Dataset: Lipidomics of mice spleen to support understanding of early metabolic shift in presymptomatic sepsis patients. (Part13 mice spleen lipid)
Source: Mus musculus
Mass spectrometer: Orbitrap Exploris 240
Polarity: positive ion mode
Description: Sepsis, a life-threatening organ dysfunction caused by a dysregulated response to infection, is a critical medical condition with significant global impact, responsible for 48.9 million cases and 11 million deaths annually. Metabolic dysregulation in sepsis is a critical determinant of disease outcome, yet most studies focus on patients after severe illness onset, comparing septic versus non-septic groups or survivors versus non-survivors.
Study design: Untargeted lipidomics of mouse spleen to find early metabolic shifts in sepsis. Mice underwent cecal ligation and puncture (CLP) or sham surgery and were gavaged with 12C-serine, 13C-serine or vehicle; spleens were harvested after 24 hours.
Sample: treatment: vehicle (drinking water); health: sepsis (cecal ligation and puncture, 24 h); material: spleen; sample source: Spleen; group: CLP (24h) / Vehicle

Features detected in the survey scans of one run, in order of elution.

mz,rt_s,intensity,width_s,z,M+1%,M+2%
367.269,40,1.9e6,4,1,14,-
445.636,40,1.6e6,7,3,82,-
667.950,40,1.6e6,6,2,82,-
375.210,40,8.0e5,5,-,-,-
226.180,40,6.4e5,5,-,-,-
429.191,40,5.1e5,4,-,-,-
235.090,40,4.5e5,5,-,-,-
484.649,40,3.7e5,3,-,-,-
304.263,40,3.6e5,3,-,-,-
266.152,40,3.3e5,3,-,-,-
702.953,40,3.1e5,3,-,-,-
483.981,41,1.3e6,5,-,-,-
399.070,41,1.2e6,4,-,-,-
442.337,41,7.9e5,5,-,-,-
401.068,41,6.7e5,3,-,-,-
300.145,41,3.0e5,3,-,-,-
468.971,41,3.0e5,3,-,-,-
598.377,41,2.2e5,3,-,-,-
314.196,41,5.0e5,7,-,-,-
633.385,41,5.0e5,3,-,-,-
712.413,41,4.2e5,3,-,-,-
540.359,41,4.1e5,4,-,-,-
438.416,41,3.7e5,4,-,-,-
219.712,42,7.9e5,7,2,35,-
372.238,42,7.5e5,4,-,-,-
439.101,43,1.8e6,3,1,27,48
996.600,43,1.5e6,9,-,-,-
228.196,43,8.6e5,5,-,-,-
377.192,43,6.8e5,4,-,-,-
308.027,43,2.0e6,5,-,-,-
475.067,43,8.4e5,2,-,-,-
441.208,45,1.7e6,5,-,-,-
297.133,45,1.9e6,5,-,-,-
627.385,45,1.6e6,5,-,-,-
514.297,47,2.0e6,6,-,-,-
447.257,47,1.6e6,5,-,-,-
486.266,47,1.6e6,6,-,-,-
530.311,47,1.5e6,3,-,-,-
483.982,47,1.3e6,3,-,-,-
458.289,47,1.3e6,3,-,-,-
228.268,47,9.9e5,3,-,-,-
997.602,48,8.8e5,3,-,-,-
295.101,49,1.4e6,3,-,-,-
499.304,49,1.1e6,3,-,-,-
429.227,49,1.1e6,3,-,-,-
405.273,49,5.8e5,2,-,-,-
515.300,49,5.1e5,3,-,-,-
455.785,49,3.8e5,3,-,-,-
282.114,49,3.5e5,3,-,-,-
540.029,49,7.4e5,6,3,110,-
712.414,49,2.9e5,3,-,-,-
398.049,49,2.6e5,3,-,-,-
390.219,50,1.7e6,3,-,-,-
288.290,50,9.2e5,6,-,-,-
355.070,50,5.2e5,5,1,32,-
336.136,50,2.4e5,4,-,-,-
389.397,50,2.3e5,14,-,-,-
493.353,50,2.0e5,4,2,63,-
755.468,51,4.4e5,5,-,-,-
868.516,51,1.9e5,5,-,-,-
288.253,51,1.4e6,3,-,-,-
472.306,51,1.0e6,4,1,34,-
253.180,51,9.4e5,3,1,15,-
399.217,51,5.3e5,3,1,32,-
449.327,51,3.6e5,5,-,-,-
579.043,51,3.2e5,7,-,-,-
471.340,51,2.6e5,5,2,54,-
570.283,51,2.1e5,3,-,-,-
563.698,51,1.9e5,7,3,54,-
203.143,51,1.8e5,3,-,-,-
578.374,52,1.2e6,10,-,-,-
335.133,52,8.2e5,5,-,-,-
307.032,52,8.0e5,3,-,-,-
477.223,52,6.4e5,5,-,-,-
836.594,52,5.0e5,5,1,40,-
427.314,52,4.2e5,4,2,50,-
309.030,52,3.7e5,3,-,-,-
508.384,52,3.6e5,3,1,27,-
880.620,52,2.6e5,5,1,50,-
437.374,52,2.0e5,3,-,-,-
294.243,52,1.9e5,5,-,-,-
452.322,52,1.7e6,4,1,25,-
304.300,52,1.7e6,4,1,22,-
414.228,52,1.3e6,3,-,-,-
533.286,52,9.8e5,4,1,34,-
460.197,52,7.5e5,4,1,29,-
792.568,52,7.5e5,5,1,44,15
442.259,52,6.3e5,3,1,30,-
505.254,52,4.5e5,4,-,-,-
283.126,52,3.6e5,5,-,-,-
230.248,52,3.0e5,5,-,-,-
263.201,52,2.5e5,3,-,-,-
1279.779,52,2.4e5,8,-,-,-
892.542,52,2.3e5,7,-,-,-
383.179,52,2.2e5,5,-,-,-
434.283,52,1.9e5,10,-,-,-
567.364,53,1.5e6,4,1,38,7
297.082,53,1.4e6,3,-,-,-
748.542,53,1.1e6,5,1,51,13
339.153,53,7.1e5,6,1,27,-
225.043,53,6.7e5,4,-,-,-
224.063,53,6.4e5,4,-,-,-
337.075,53,5.3e5,4,1,22,-
225.061,53,3.6e5,5,-,-,-
405.301,53,2.4e5,4,2,46,-
353.049,53,2.4e5,4,-,-,-
423.157,53,2.3e5,4,-,-,-
444.274,53,2.2e5,7,-,-,-
457.258,53,2.1e5,3,-,-,-
457.277,53,2.1e5,4,-,-,-
456.273,53,2.0e5,3,-,-,-
399.045,53,2.0e5,3,-,-,-
848.516,53,1.9e5,12,1,46,-
704.516,54,1.6e6,5,1,44,10
516.332,54,1.2e6,3,1,30,-
450.204,54,1.1e6,3,1,23,-
478.236,54,8.3e5,3,1,35,42
866.556,54,8.2e5,10,2,93,-
530.348,54,6.5e5,5,1,31,-
331.217,54,4.4e5,3,1,31,-
492.251,54,4.1e5,3,1,32,-
251.128,54,3.8e5,3,-,-,-
428.280,54,3.6e5,3,-,-,-
309.170,54,3.0e5,3,-,-,-
552.353,54,2.5e5,4,-,-,-
586.338,54,2.3e5,5,1,38,-
298.082,54,2.3e5,4,-,-,-
642.400,54,2.2e5,5,1,32,-
355.190,54,2.0e5,3,-,-,-
407.183,54,2.0e5,3,-,-,-
760.463,54,1.9e5,9,1,53,-
660.489,54,2.0e6,5,1,36,10
265.079,54,8.9e5,5,1,17,-
430.259,54,3.0e5,4,1,39,-
542.324,54,2.6e5,4,-,-,-
458.290,54,2.3e5,4,-,-,-
1280.783,54,1.9e5,5,-,-,-
544.387,54,1.8e5,4,2,61,-
578.039,55,1.1e6,10,-,-,-
434.032,55,3.9e5,8,-,-,-
282.905,55,2.9e5,35,-,-,-
500.361,56,3.4e5,5,2,50,-
522.374,56,2.2e5,5,2,60,-
381.254,56,2.0e5,4,-,-,-
440.337,56,1.9e5,4,-,-,-
350.173,56,7.6e5,3,1,19,29
478.348,56,3.7e5,5,2,69,-
558.385,56,2.0e5,3,2,46,-
288.253,57,1.9e6,4,1,18,-
456.335,57,4.8e5,5,2,53,-
468.389,57,4.6e5,6,1,27,-
512.415,57,4.3e5,5,1,27,-
384.192,57,4.3e5,4,-,-,-
894.636,57,3.6e5,5,1,41,14
556.442,57,2.7e5,5,1,28,-
536.372,57,2.5e5,4,2,66,-
310.235,57,2.3e5,3,-,-,-
518.324,57,2.3e5,4,1,43,-
597.375,57,1.8e5,10,-,-,-
850.609,58,5.7e5,5,1,45,15
434.322,58,4.4e5,5,2,44,-
514.358,58,3.8e5,4,2,58,-
806.583,58,9.4e5,5,1,38,11
492.345,58,4.5e5,4,2,61,-
412.309,58,3.0e5,5,2,56,-
966.657,58,2.1e5,3,1,43,-
292.166,58,2.0e5,3,-,-,-
762.557,59,1.4e6,5,1,42,11
470.332,59,6.6e5,3,2,50,-
302.305,59,4.9e5,4,1,21,-
922.631,59,4.3e5,3,1,56,-
244.227,59,2.2e5,5,-,-,-
371.327,59,2.1e5,3,-,-,-
503.114,60,1.3e6,4,1,27,11
878.604,60,6.8e5,4,1,53,18
425.775,60,6.8e5,7,1,19,-
448.319,60,6.6e5,4,2,47,-
372.311,60,5.5e5,5,1,23,-
565.036,60,3.8e5,5,1,30,64
457.252,60,2.8e5,3,-,-,-
280.264,60,2.0e5,5,-,-,-
269.248,60,1.9e5,3,-,-,-
718.531,60,1.9e6,5,1,39,11
396.332,60,1.6e6,8,1,22,-
369.206,60,7.0e5,4,1,22,-
379.305,60,4.3e5,10,1,27,-
468.308,60,3.0e5,7,-,-,-
452.394,60,2.2e5,13,-,-,-
494.324,61,1.9e6,7,1,26,6
834.578,61,1.5e6,4,1,43,13
442.295,61,1.4e6,4,1,37,-
305.168,61,5.2e5,3,-,-,-
620.358,61,4.9e5,3,-,-,-
351.243,61,3.5e5,3,1,26,-
426.306,61,3.1e5,4,2,43,-
592.327,61,3.1e5,3,-,-,-
633.351,62,6.2e5,4,1,34,30
285.161,62,5.0e5,3,-,-,-
426.277,62,4.0e5,6,-,-,-
229.099,62,3.9e5,3,-,-,-
507.369,62,2.3e5,5,2,65,-
850.542,62,1.6e6,7,1,47,15
416.337,62,5.7e5,4,1,26,-
277.216,62,4.2e5,5,-,-,-
485.356,62,3.3e5,5,2,57,-
430.404,62,2.9e5,3,-,-,-
596.334,62,2.5e5,3,-,-,-
355.203,62,2.3e5,3,-,-,-
355.284,63,1.1e6,4,1,24,-
781.982,63,9.7e5,12,2,94,-
521.657,63,6.4e5,6,3,97,-
566.322,63,5.1e5,4,-,-,-
418.353,63,4.7e5,3,-,-,-
316.321,63,3.5e5,8,-,-,-
515.261,63,3.4e5,3,-,-,-
463.343,63,3.2e5,4,-,-,-
628.293,63,2.3e5,3,-,-,-
329.316,63,2.1e5,3,-,-,-
908.652,63,2.1e5,6,1,47,-
398.326,64,3.1e5,4,-,-,-
357.300,64,2.0e5,5,-,-,-
432.420,64,1.8e5,4,-,-,-
864.627,64,2.7e5,5,1,63,-
228.268,64,2.1e5,5,-,-,-
202.078,65,2.1e6,6,-,-,-
554.288,65,2.1e6,4,1,30,-
355.070,65,1.8e6,4,1,33,17
227.022,65,9.9e5,3,-,-,-
248.059,65,8.6e5,4,-,-,-
282.051,65,6.2e5,3,-,-,-
401.132,65,5.2e5,6,1,37,-
207.032,65,5.2e5,3,-,-,-
542.322,65,4.8e5,3,-,-,-
226.042,65,4.6e5,3,-,-,-
448.186,65,4.4e5,4,1,33,-
406.139,65,4.3e5,3,-,-,-
203.086,65,4.2e5,7,-,-,-
322.077,65,4.0e5,3,-,-,-
283.047,65,3.8e5,3,-,-,-
369.200,65,3.5e5,3,-,-,-
820.598,65,3.3e5,7,1,67,-
341.108,65,3.2e5,3,-,-,-
420.154,65,3.1e5,5,-,-,-
441.330,65,2.9e5,3,2,43,-
283.030,65,2.8e5,3,-,-,-
393.106,65,2.8e5,3,-,-,-
549.045,65,2.6e5,3,-,-,-
229.001,65,2.6e5,3,-,-,-
250.038,65,2.5e5,3,-,-,-
419.317,65,2.3e5,4,-,-,-
604.292,65,2.3e5,3,-,-,-
210.087,65,2.1e5,5,-,-,-
431.064,65,2.0e5,3,-,-,-
375.096,65,1.9e5,7,-,-,-
570.356,66,1.6e6,4,1,37,-
448.342,66,1.4e6,4,1,30,-
572.335,66,8.5e5,4,1,39,-
672.434,66,5.2e5,10,3,122,-
233.190,66,4.5e5,3,-,-,-
227.040,66,3.2e5,3,-,-,-
361.274,66,2.2e5,3,-,-,-
476.337,66,1.8e5,3,-,-,-
564.296,66,1.2e6,3,1,42,-
776.573,66,5.5e5,6,1,50,-
352.306,66,5.3e5,9,1,22,-
547.269,66,4.1e5,3,1,41,-
1008.145,66,2.9e5,10,2,93,-
673.437,66,1.9e5,8,-,-,-
620.358,67,1.6e6,4,1,44,-
335.279,67,1.3e6,4,1,19,-
332.331,67,8.9e5,4,1,25,-
732.546,67,7.9e5,5,1,46,-
442.353,67,7.2e5,3,1,21,-
592.327,67,4.6e5,4,1,39,-
504.827,67,4.2e5,7,-,-,-
504.576,67,3.7e5,10,2,82,-
303.232,67,3.5e5,5,-,-,-
408.368,67,2.7e5,10,-,-,-
380.337,67,1.8e5,12,-,-,-
283.175,67,1.8e5,34,-,-,-
424.342,68,1.4e6,4,1,25,-
335.133,68,8.1e5,5,1,19,-
478.293,68,7.0e5,4,1,29,-
673.101,68,5.3e5,7,-,-,-
397.054,68,4.8e5,4,1,18,46
340.321,68,3.1e5,4,1,30,-
438.081,68,2.8e5,7,-,-,-
232.928,68,1.8e5,32,-,-,-
291.253,68,9.2e5,3,1,17,-
688.521,68,9.0e5,6,1,42,11
528.309,68,5.5e5,3,1,31,-
393.321,68,5.3e5,5,-,-,-
384.347,68,3.1e5,3,1,26,-
466.410,68,1.8e5,3,-,-,-
644.494,69,9.3e5,6,1,39,10
366.321,69,7.4e5,5,1,22,-
482.324,69,3.7e5,5,1,26,-
394.353,69,2.3e5,7,-,-,-
349.295,70,1.3e6,5,1,21,-
400.415,70,9.3e5,3,1,32,-
418.353,70,4.7e5,5,1,30,-
422.384,70,2.9e5,5,1,26,-
373.295,70,2.5e5,6,-,-,-
446.384,70,1.9e5,10,1,28,-
546.356,71,1.9e6,4,1,30,-
438.343,71,1.2e6,3,1,25,-
600.468,71,9.8e5,6,1,34,7
395.277,71,4.6e5,7,1,21,-
305.269,71,6.3e5,5,1,19,-
556.304,71,4.3e5,3,1,28,-
406.121,71,2.9e5,3,1,24,-
556.442,72,9.8e5,6,1,30,8
366.337,72,4.2e5,4,1,21,-
394.316,72,3.1e5,4,1,21,-
377.290,72,2.9e5,3,-,-,-
564.394,73,1.8e5,5,1,35,-
567.364,73,2.2e5,6,2,71,-
227.201,73,2.1e5,5,-,-,-
512.416,74,1.1e6,6,1,32,5
326.378,74,3.1e5,4,1,19,-
606.379,74,2.8e5,4,1,44,-
504.308,74,1.9e5,4,-,-,-
820.599,74,1.9e5,4,1,39,-
300.290,75,1.6e6,4,1,21,-
415.073,75,3.9e5,3,1,42,-
790.589,75,2.2e5,9,1,57,-
261.221,75,2.0e5,5,1,25,-
604.363,75,1.9e5,4,1,43,-
468.389,75,9.9e5,7,1,27,-
923.571,75,3.9e5,14,2,112,-
776.573,75,3.4e5,4,1,37,-
746.563,75,3.1e5,9,1,42,-
496.419,75,2.1e5,5,1,39,-
540.447,75,1.9e5,5,1,37,-
528.309,75,1.8e5,4,-,-,-
616.050,76,5.4e5,13,3,112,-
359.125,76,2.3e5,7,-,-,-
732.547,77,5.1e5,5,1,40,-
702.537,77,3.7e5,9,1,43,10
215.083,77,2.7e5,3,-,-,-
386.282,77,2.6e5,3,1,25,-
271.146,77,2.0e5,3,-,-,-
424.363,77,8.4e5,6,1,27,-
341.247,77,4.6e5,5,1,22,-
381.240,77,2.4e5,5,1,30,-
548.386,78,1.4e6,5,1,35,7
284.331,78,1.3e6,4,1,24,-
688.521,78,7.2e5,4,1,40,10
492.324,78,7.2e5,4,1,32,-
475.297,78,7.2e5,4,1,32,9
621.476,78,4.6e5,5,1,38,-
572.371,79,1.8e6,4,1,34,6
658.510,79,4.3e5,11,1,35,-
460.297,79,3.1e5,4,1,27,-
370.295,79,2.3e5,4,-,-,-
644.494,79,1.2e6,4,1,39,9
363.311,79,4.7e5,7,1,31,-
380.337,79,3.7e5,7,1,24,-
207.174,79,3.1e5,4,-,-,-
300.145,79,2.8e5,35,1,16,-
387.208,79,2.1e5,5,-,-,-
614.484,80,4.6e5,12,-,-,-
293.248,80,2.5e5,4,-,-,-
524.334,80,2.4e5,4,1,29,-
505.268,80,2.3e5,3,1,37,42
298.347,80,1.8e5,4,-,-,-
431.104,81,2.1e5,3,-,-,-
442.368,81,1.9e5,3,-,-,-
600.468,81,1.8e6,4,1,32,10
518.322,81,9.6e5,3,1,25,-
302.305,81,6.6e5,4,1,28,-
570.458,81,5.2e5,12,1,37,-
580.292,81,3.5e5,5,1,31,-
634.291,81,3.0e5,3,-,-,-
466.141,81,2.7e5,3,1,43,-
478.328,81,2.1e5,2,-,-,-
357.240,82,1.3e6,3,1,20,-
285.221,82,5.8e5,3,1,26,-
319.284,82,2.9e5,6,1,22,-
594.376,82,2.4e5,9,-,-,-
530.324,83,8.8e5,4,1,34,-
380.316,83,4.5e5,3,-,-,-
373.214,83,3.3e5,3,1,29,-
476.374,83,3.3e5,3,-,-,-
309.242,83,3.3e5,5,-,-,-
286.310,83,1.8e5,3,-,-,-
526.431,83,5.9e5,10,1,30,-
431.068,83,2.5e5,3,-,-,-
444.368,84,2.9e5,3,-,-,-
219.174,85,1.4e6,3,-,-,-
270.315,85,1.2e6,4,-,-,-
402.358,85,5.3e5,5,-,-,-
222.112,85,2.3e5,69,-,-,-
454.293,85,2.0e6,4,1,24,-
494.173,85,1.4e6,5,-,-,-
528.392,85,1.0e6,5,-,-,-
207.033,85,9.1e5,5,-,-,-
495.173,85,7.7e5,4,-,-,-
250.038,85,7.0e5,4,-,-,-
229.001,85,5.4e5,4,-,-,-
